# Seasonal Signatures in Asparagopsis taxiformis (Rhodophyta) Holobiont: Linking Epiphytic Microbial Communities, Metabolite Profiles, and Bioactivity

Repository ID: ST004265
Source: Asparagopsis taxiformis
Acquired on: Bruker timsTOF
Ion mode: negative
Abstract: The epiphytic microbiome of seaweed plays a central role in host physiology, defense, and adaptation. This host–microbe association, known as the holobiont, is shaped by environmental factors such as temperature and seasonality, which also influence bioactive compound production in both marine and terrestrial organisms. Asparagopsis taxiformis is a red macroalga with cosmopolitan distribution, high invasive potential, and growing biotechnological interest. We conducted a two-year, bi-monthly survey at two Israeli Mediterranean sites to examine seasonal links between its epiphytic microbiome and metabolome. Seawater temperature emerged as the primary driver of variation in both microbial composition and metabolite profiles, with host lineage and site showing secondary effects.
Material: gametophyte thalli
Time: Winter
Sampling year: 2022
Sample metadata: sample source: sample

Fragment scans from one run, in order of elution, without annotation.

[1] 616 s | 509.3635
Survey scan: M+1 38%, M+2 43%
- "363.184","999"

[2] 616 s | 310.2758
- "309.279","999"
- "310.271","892"

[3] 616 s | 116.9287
- "116.929","999"
- "100.926","338"

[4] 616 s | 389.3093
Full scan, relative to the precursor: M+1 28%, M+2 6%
- "389.306","999"
- "329.285","421"
- "171.141","281"
- "227.198","238"
- "330.288","238"
- "330.299","221"

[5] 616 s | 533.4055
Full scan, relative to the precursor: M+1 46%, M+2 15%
- "473.385","999"
- "474.388","432"
- "475.388","106"

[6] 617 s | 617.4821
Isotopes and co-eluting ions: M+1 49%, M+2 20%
- "601.452","999"
- "531.373","899"
- "363.184","878"
- "602.451","354"
- "617.487","331"
- "532.380","329"
- "603.453","219"
- "364.188","199"
- "126.904","130"
- "283.265","126"
- "365.182","119"
- "532.361","119"
- "533.118","84"

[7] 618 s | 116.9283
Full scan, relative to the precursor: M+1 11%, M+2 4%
- "116.929","999"
- "100.926","350"

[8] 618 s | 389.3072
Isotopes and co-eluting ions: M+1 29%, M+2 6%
- "329.288","999"
- "389.306","900"

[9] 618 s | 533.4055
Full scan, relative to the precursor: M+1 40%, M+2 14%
- "473.385","999"
- "474.387","369"
- "475.389","76"

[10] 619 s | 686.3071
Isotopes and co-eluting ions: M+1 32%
- "641.573","999"
- "642.577","499"
- "312.292","442"
- "132.899","165"
- "126.903","137"
- "134.894","87"
- "476.278","87"
- "264.991","83"

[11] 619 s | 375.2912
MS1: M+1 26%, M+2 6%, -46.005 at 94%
- "320.216","999"

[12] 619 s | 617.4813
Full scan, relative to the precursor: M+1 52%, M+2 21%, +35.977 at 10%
- "601.450","999"
- "363.185","696"
- "531.374","657"
- "602.454","396"
- "364.190","270"
- "617.488","268"
- "532.371","240"
- "533.372","179"
- "363.170","151"
- "283.268","91"
- "126.906","79"
- "283.194","75"
- "365.181","75"
- "603.442","67"

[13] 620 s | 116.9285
- "116.929","999"
- "100.926","442"

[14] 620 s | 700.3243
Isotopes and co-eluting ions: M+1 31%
- "641.573","999"
- "312.292","403"
- "642.577","350"
- "126.904","67"
- "313.291","48"
- "516.286","46"
- "496.282","39"
- "456.267","35"
- "643.569","32"

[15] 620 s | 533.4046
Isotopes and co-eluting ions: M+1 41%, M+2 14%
- "473.385","999"
- "474.388","320"
- "475.390","65"
- "126.905","40"

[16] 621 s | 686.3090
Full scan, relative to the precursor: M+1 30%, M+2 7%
- "641.574","999"
- "312.293","239"
- "642.579","132"
- "496.277","112"
- "134.897","102"
- "126.906","86"
- "642.605","79"
- "643.575","76"
- "535.365","63"
- "357.284","61"
- "381.329","61"

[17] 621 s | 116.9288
- "116.929","999"
- "100.926","414"

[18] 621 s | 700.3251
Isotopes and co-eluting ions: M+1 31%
- "641.575","999"
- "312.292","251"
- "642.573","240"
- "313.291","53"
- "476.278","51"
- "516.288","49"
- "698.407","38"
- "517.294","35"
- "457.271","33"
- "560.272","33"
- "126.906","31"

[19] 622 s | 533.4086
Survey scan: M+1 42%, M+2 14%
- "473.386","999"
- "474.388","301"
- "475.387","49"

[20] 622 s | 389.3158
- "329.289","999"
- "295.265","593"

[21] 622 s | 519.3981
- "473.384","999"
- "474.383","261"
- "475.383","122"
- "112.987","47"
- "145.070","47"
- "126.905","41"

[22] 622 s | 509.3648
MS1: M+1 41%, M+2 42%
- "363.183","999"
- "433.267","999"

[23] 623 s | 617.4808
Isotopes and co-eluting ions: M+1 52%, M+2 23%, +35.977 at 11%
- "363.185","999"
- "531.374","834"
- "601.450","750"
- "602.455","399"
- "532.376","348"
- "617.483","338"
- "603.454","227"
- "364.189","210"
- "533.380","171"
- "533.365","136"
- "531.348","87"
- "363.217","84"
- "111.046","72"

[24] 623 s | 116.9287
- "116.929","999"
- "100.926","565"

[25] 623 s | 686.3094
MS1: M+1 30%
- "641.572","999"
- "642.583","285"
- "134.895","245"
- "312.288","177"
- "296.255","110"
- "560.281","100"
- "642.490","98"

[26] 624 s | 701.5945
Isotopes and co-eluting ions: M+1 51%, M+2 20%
- "641.573","999"
- "642.576","496"
- "312.292","303"
- "643.576","147"
- "476.277","46"
- "313.295","43"
- "517.296","37"
- "456.272","33"
- "516.287","31"

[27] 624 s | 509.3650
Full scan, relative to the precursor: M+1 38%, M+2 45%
- "363.184","999"

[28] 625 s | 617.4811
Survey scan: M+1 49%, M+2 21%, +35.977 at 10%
- "363.185","999"
- "601.452","878"
- "531.374","669"
- "617.485","431"
- "364.189","332"
- "602.458","306"
- "532.371","296"
- "533.377","109"
- "283.267","91"
- "603.461","74"
- "174.839","72"

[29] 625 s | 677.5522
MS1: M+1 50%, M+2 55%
- "126.905","999"

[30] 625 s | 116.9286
- "116.929","999"
- "100.926","395"
